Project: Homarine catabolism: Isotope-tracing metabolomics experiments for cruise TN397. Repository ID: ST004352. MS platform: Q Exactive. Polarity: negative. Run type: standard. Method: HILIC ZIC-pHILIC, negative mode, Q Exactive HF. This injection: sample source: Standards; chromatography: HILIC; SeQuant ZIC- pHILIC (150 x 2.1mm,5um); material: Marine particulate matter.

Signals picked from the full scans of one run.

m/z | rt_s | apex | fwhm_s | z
162.0778 | 1491 | 5.9e4 | 7 | -
147.0191 | 1491 | 5.7e4 | 27 | -
127.0390 | 1492 | 5.0e4 | 12 | -
117.0546 | 1492 | 4.7e4 | 13 | -
198.0780 | 1493 | 5.5e4 | 7 | -
123.0553 | 1494 | 4.5e5 | 92 | -
94.0035 | 1494 | 3.8e5 | 40 | -
98.0348 | 1494 | 3.6e5 | 80 | -
95.0603 | 1494 | 6.3e4 | 15 | -
129.0296 | 1495 | 3.3e5 | 75 | -
102.0185 | 1495 | 3.0e5 | 62 | -
115.0138 | 1495 | 2.7e5 | 63 | -
124.0142 | 1495 | 1.9e5 | 37 | -
79.0289 | 1495 | 1.9e5 | 24 | -
70.0286 | 1495 | 6.0e4 | 7 | -
223.0834 | 1495 | 5.3e4 | 7 | -
184.0359 | 1495 | 4.4e4 | 7 | -
127.0139 | 1497 | 2.2e5 | 14 | -
